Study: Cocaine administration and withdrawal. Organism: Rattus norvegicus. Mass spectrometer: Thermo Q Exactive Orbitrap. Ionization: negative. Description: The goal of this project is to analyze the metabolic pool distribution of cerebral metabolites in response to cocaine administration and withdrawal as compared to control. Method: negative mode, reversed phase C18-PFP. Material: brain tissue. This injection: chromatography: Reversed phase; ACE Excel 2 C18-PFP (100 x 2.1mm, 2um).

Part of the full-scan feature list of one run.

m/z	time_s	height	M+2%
465.5	359	6.0e3	-
123.0	359	5.5e3	-
899.9	360	4.1e4	-
375.9	360	3.9e4	-
835.3	360	3.5e4	-
839.9	360	2.9e4	-
419.4	360	2.4e4	-
901.7	360	2.0e4	-
889.8	360	1.9e4	-
888.5	360	1.4e4	-
912.0	360	1.3e4	-
690.4	360	1.3e4	-
635.8	360	1.3e4	-
538.6	360	1.2e4	-
887.5	360	1.2e4	-
857.5	360	1.2e4	-
703.2	360	1.2e4	-
992.6	360	1.0e4	-
947.7	360	9.9e3	-
997.2	360	8.7e3	-
406.3	360	8.0e3	-
336.5	360	7.7e3	-
348.3	360	7.4e3	-
985.7	360	7.2e3	-
766.5	360	7.2e3	-
908.0	360	6.9e3	-
245.3	360	6.6e3	-
364.6	360	5.8e3	-
630.9	360	2.9e4	-
883.4	360	2.8e4	-
849.6	360	2.3e4	-
718.6	360	2.2e4	-
905.4	360	1.7e4	-
606.9	360	1.6e4	-
846.6	360	1.2e4	-
976.9	360	1.1e4	-
627.0	360	9.7e3	-
167.0	360	8.9e3	-
870.5	360	8.8e3	-
652.8	360	8.6e3	-
996.5	360	8.6e3	-
692.7	360	7.8e3	-
600.5	360	7.6e3	-
697.6	360	6.4e3	-
810.4	360	5.7e3	-
744.6	361	2.2e4	-
802.4	361	1.3e4	-
913.7	361	1.3e4	-
793.5	361	1.3e4	-
553.5	361	9.4e3	-
957.5	361	8.1e3	-
313.3	361	7.4e3	-
974.5	361	6.7e3	-
705.1	361	6.3e3	-
579.6	361	5.7e3	-
894.6	361	5.5e3	-
566.5	361	3.3e4	-
603.9	361	3.0e4	-
666.1	361	2.9e4	-
687.8	361	2.4e4	-
705.8	361	1.5e4	-
944.1	361	1.4e4	-
902.4	361	1.3e4	-
518.5	361	1.3e4	-
680.2	361	1.1e4	-
852.5	361	1.1e4	-
639.6	361	7.7e3	-
710.3	361	6.7e3	-
678.9	361	6.1e3	-
833.5	362	3.9e4	-
665.5	362	3.7e4	-
435.3	362	3.1e4	-
604.8	362	2.1e4	-
556.3	362	1.8e4	-
452.4	362	1.8e4	-
699.4	362	1.7e4	-
741.8	362	1.6e4	-
929.4	362	1.4e4	-
578.7	362	7.8e3	-
161.1	362	7.6e3	-
369.5	362	6.8e3	-
638.9	362	5.8e3	-
581.5	362	3.0e4	-
795.4	362	3.0e4	24
666.8	362	2.7e4	-
603.5	362	2.4e4	-
395.4	362	2.4e4	-
370.9	362	1.9e4	-
923.0	362	1.3e4	-
752.5	362	1.3e4	-
537.3	362	9.2e3	-
729.6	362	9.1e3	-
523.3	362	8.6e3	-
451.3	362	8.3e3	-
619.5	362	8.1e3	-
970.2	362	7.8e3	-
805.3	362	7.2e3	-
725.9	362	5.8e3	-
879.5	362	3.0e4	-
904.5	362	2.8e4	-
682.4	362	1.4e4	-
928.2	362	1.1e4	-
911.0	362	1.1e4	-
670.4	362	9.6e3	-
730.6	362	8.7e3	-
508.4	362	7.7e3	-
709.8	362	6.8e3	-
187.1	362	6.1e3	-
461.5	362	5.5e3	-
801.7	363	1.9e4	-
864.6	363	1.4e4	-
920.9	363	1.3e4	-
681.6	363	1.2e4	-
291.3	363	1.1e4	-
651.6	363	9.5e3	-
679.5	363	9.1e3	-
669.8	363	8.6e3	-
475.5	363	8.4e3	-
498.6	363	8.3e3	-
808.4	363	7.7e3	-
812.1	363	7.5e3	-
809.8	363	6.5e3	-
239.2	363	5.8e3	-
440.2	363	5.6e3	-
949.3	363	1.8e4	-
608.9	363	1.7e4	-
931.2	363	1.5e4	-
710.6	363	1.4e4	-
592.4	363	9.2e3	-
562.7	363	7.9e3	-
694.8	363	7.6e3	-
917.5	363	7.2e3	-
357.2	363	6.2e3	-
714.6	363	6.1e3	-
590.7	363	5.8e3	-
634.8	364	2.6e4	-
658.7	364	2.1e4	-
901.2	364	1.6e4	-
951.8	364	1.4e4	-
914.4	364	1.4e4	-
173.0	364	1.3e4	-
803.5	364	1.1e4	-
750.5	364	1.0e4	-
796.9	364	7.7e3	-
909.3	364	7.5e3	-
788.4	364	7.5e3	-
852.0	364	5.9e3	-
159.0	364	5.8e3	-
962.4	364	5.7e3	-
185.0	364	1.2e4	-
971.6	364	1.1e4	-
943.7	364	9.4e3	-
507.6	364	8.5e3	-
897.1	364	8.5e3	-
580.8	364	8.1e3	-
983.9	364	6.9e3	-
586.7	364	6.6e3	-
365.3	364	5.8e3	-
826.1	365	2.9e4	-
904.8	365	2.5e4	-
834.8	365	1.9e4	-
740.7	365	1.4e4	-
731.7	365	1.3e4	-
397.5	365	1.3e4	-
364.4	365	1.1e4	-
654.4	365	8.8e3	-
724.4	365	8.1e3	-
935.5	365	7.3e3	-
743.6	365	3.8e4	-
343.3	365	2.3e4	-
889.4	365	1.7e4	-
916.3	365	1.6e4	-
898.0	365	1.4e4	-
822.2	365	1.4e4	-
915.2	365	1.3e4	-
933.7	365	1.2e4	-
681.2	365	1.1e4	-
883.8	365	1.1e4	-
767.2	365	6.0e3	-
728.5	365	5.9e3	-
472.4	365	5.5e3	-
434.9	366	3.3e4	-
311.3	366	3.0e4	-
527.4	366	2.7e4	24
836.8	366	1.8e4	-
737.4	366	1.7e4	-
632.0	366	1.5e4	-
939.3	366	1.4e4	-
352.4	366	1.4e4	-
886.9	366	1.1e4	-
902.7	366	1.1e4	-
339.3	366	1.1e4	-
791.7	366	1.1e4	-
854.5	366	1.0e4	-
908.0	366	9.7e3	-
686.5	366	9.2e3	-
936.9	366	8.9e3	-
507.4	366	8.2e3	-
231.2	366	8.1e3	-
250.3	366	7.8e3	-
